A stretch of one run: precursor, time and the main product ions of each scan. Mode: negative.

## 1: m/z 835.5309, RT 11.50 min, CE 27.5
  64.9369;15
  66.0900;16
  91.9749;91
  98.0014;19
  168.9371;20
  183.9140;17
  259.2452;19
  283.2664;35
  287.1357;21
  303.2320;100
  304.2356;66
  327.2313;46
  328.2369;68
  413.4224;19

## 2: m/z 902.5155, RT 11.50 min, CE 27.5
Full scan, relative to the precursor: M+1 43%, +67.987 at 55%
  64.9413;14
  91.9755;78
  143.8985;13
  210.8772;19
  236.2924;13
  283.2670;16
  303.2324;100
  310.7949;17
  327.2325;22
  386.8991;16
  745.1051;19
  891.7701;17

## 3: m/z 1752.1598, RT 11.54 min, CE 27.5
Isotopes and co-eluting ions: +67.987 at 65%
  167.5031;48
  170.9130;37
  177.2902;44
  279.2342;64
  327.0916;49
  340.1909;53
  412.4536;60
  420.9929;77
  667.3265;71
  1029.5179;83
  1130.1547;75
  1352.7350;100
  1502.0941;87

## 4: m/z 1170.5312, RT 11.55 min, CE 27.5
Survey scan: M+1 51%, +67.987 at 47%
  91.9734;26
  112.9870;100
  177.1120;7
  180.9746;14
  443.3653;7
  510.1695;9
  510.6208;9
  605.3608;8
  616.8629;9
  912.3688;8

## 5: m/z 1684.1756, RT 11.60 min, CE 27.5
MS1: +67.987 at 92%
  143.1024;53
  199.7959;62
  217.1646;64
  279.2332;100
  324.8488;97
  486.6853;82
  532.5443;91
  543.3237;88

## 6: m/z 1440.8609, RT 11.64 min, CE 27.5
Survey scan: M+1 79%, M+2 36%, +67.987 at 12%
  116.0370;13
  142.0524;14
  158.0467;19
  172.0710;13
  228.2614;11
  306.0831;100
  633.7488;15
  695.4599;12
  707.2130;13
  737.1481;12
  762.2795;13
  1133.7689;17
  1440.8441;77

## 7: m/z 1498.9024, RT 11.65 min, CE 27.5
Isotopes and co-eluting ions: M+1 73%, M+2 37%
  103.9934;21
  137.8935;18
  137.9515;17
  306.0825;65
  502.3717;18
  509.2005;17
  587.8805;19
  853.6663;22
  1161.0634;22
  1161.7930;22
  1468.2708;22
  1498.9058;100

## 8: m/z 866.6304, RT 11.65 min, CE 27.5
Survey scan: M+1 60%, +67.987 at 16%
  91.9738;26
  100.0119;5
  142.0498;6
  169.1612;6
  213.9515;6
  331.2643;100
  344.2449;6
  456.1083;6
  482.7126;7
  492.3449;13
  538.4177;6
  805.0920;7

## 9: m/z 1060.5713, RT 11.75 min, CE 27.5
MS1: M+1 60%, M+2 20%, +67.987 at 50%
  91.9781;11
  112.9872;100
  180.9750;7
  291.3483;4

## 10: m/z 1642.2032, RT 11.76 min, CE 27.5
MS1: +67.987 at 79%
  127.9156;17
  147.0114;15
  221.5979;19
  247.0785;18
  279.2335;75
  283.2646;54
  305.2495;100
  322.2827;25
  494.7396;23
  508.3448;31
  558.5617;27
  827.9484;30
  1334.8815;31
  1477.4197;28
  1589.8976;35

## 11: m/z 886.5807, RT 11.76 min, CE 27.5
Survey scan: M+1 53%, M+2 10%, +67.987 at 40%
  65.8814;18
  75.1090;14
  91.9729;49
  97.8647;16
  112.9872;100
  191.0889;19
  258.1011;17
  294.8919;17
  528.8458;17
  608.5946;20

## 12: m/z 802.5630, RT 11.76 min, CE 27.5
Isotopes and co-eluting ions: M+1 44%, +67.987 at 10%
  89.0306;8
  91.9767;18
  140.9659;11
  180.1111;9
  255.2330;28
  279.2329;100
  422.6816;10
  422.7397;9
  612.4442;11

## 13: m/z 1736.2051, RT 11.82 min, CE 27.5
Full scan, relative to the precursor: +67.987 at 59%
  156.0622;24
  169.7871;25
  246.1270;35
  283.2658;34
  305.2483;100
  321.0234;34
  350.7571;35
  370.4091;37
  605.1840;38
  683.9366;37
  735.6470;41

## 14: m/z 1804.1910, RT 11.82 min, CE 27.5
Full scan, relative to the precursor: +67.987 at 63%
  126.9499;41
  137.4949;40
  172.3227;54
  181.1936;45
  254.4054;52
  315.8640;69
  547.9650;65
  727.4705;73
  1785.7733;100

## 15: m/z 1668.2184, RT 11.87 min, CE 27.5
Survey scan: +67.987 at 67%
  119.9745;3
  122.1513;3
  128.5659;3
  146.3722;3
  158.1602;3
  217.4981;4
  227.1408;4
  229.7345;4
  283.2644;30
  284.2662;7
  305.2484;100
  306.2524;16
  311.8289;5
  508.3434;6
  564.1670;5
  614.8492;6
  796.5837;24
  797.5887;15
  959.6109;5
  1397.3119;7
  1525.8113;7

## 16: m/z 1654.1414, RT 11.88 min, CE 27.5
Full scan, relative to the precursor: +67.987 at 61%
  125.0733;15
  131.2835;17
  174.9641;21
  192.2182;20
  222.9813;20
  261.8747;24
  283.2428;31
  284.1333;27
  327.2334;100
  328.2378;35
  414.7029;24
  460.4920;30
  509.0696;30
  774.5378;44
  944.0736;36

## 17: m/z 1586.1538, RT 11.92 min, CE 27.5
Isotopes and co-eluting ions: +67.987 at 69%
  110.6821;22
  283.2426;56
  327.2325;100
  328.2374;51
  376.8107;34
  464.3128;44
  741.0750;40

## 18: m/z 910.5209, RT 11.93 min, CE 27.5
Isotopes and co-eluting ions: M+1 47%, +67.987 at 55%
  80.9726;14
  91.9744;67
  131.0384;14
  206.9346;15
  210.8757;15
  283.2428;56
  327.2334;100
  774.5413;33
  848.4744;16

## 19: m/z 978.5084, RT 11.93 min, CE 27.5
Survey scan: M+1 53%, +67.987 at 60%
  81.0303;16
  91.9760;100
  112.9872;37
  116.0503;16
  130.9619;17
  143.8506;18
  160.0996;19
  327.2324;72
  404.3178;21
  471.9567;21
  632.7493;21
  774.5473;20
  851.2956;21

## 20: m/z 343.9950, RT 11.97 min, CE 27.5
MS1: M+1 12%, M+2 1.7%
  103.9208;52
  227.9836;59
  256.0143;79
  260.1503;42
  300.0059;100
  343.9997;55

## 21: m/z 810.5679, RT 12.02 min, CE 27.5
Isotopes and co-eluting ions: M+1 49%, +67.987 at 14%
  66.9373;3
  80.9943;3
  82.0306;3
  91.9740;18
  140.1049;3
  141.8560;3
  259.2454;9
  279.2336;8
  303.2333;100
  650.7780;5
  667.6414;4
  680.2164;4
  792.6293;5

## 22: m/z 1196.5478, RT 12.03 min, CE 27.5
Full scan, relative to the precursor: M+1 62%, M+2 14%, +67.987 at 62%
  91.9767;61
  112.9872;100
  180.9732;13
  586.7572;14
  620.9720;13
  657.6946;14
  719.3672;13
  745.3284;13
  808.8564;14
  870.7759;12

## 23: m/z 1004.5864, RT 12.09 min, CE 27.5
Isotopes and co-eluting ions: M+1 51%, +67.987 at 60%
  91.9725;30
  91.9788;23
  112.9872;100
  238.9724;11
  309.9763;11
  624.7997;12
  974.2858;11

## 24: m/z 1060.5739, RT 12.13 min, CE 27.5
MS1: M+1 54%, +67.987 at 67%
  91.9771;32
  112.9871;100
  180.9745;7
  220.1665;6
  347.2708;7
  961.1630;7

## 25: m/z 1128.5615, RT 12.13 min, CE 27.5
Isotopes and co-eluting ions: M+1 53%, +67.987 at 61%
  91.9749;38
  112.9869;100
  118.0864;7
  128.9901;8
  180.9748;9
  560.3866;9
  611.6031;9

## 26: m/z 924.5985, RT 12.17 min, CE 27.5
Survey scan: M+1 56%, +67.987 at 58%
  91.9738;21
  112.9871;100
  117.0449;4
  163.1660;5
  255.1786;5

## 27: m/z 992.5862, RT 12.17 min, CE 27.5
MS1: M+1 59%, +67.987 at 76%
  91.9732;18
  91.9793;9
  112.9869;100
  457.8673;6
  498.4959;6

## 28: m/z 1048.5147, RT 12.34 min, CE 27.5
  91.9742;31
  112.9873;100
  327.2341;18
  505.8308;9
  587.2618;8
  776.5601;12
  1030.3597;9

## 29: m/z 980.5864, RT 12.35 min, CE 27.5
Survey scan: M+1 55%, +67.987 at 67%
  80.1144;5
  91.9745;8
  112.9871;100
  150.1556;5
  166.1863;5
  190.1727;5
  283.2430;8
  327.2330;16
  445.1041;6
  466.3272;8
  776.5552;16

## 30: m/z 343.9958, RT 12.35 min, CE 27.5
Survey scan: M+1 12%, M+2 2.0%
  54.0231;21
  88.9734;23
  91.9757;53
  104.9289;29
  120.1220;26
  153.0223;29
  215.0126;28
  256.0171;63
  300.0068;100
  325.9996;32
  337.2489;28
  343.9963;79

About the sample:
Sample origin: Mus musculus
MS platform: Thermo Q Exactive Orbitrap
Study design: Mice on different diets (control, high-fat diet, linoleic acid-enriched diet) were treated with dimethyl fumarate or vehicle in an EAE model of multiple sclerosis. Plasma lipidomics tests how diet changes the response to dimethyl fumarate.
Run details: medium: control diet; material: blood plasma; treatment: vehicle; diet: ctrl; chromatography: Reversed phase; Thermo Acclaim C30 (150 x 2.1mm,3um)
Data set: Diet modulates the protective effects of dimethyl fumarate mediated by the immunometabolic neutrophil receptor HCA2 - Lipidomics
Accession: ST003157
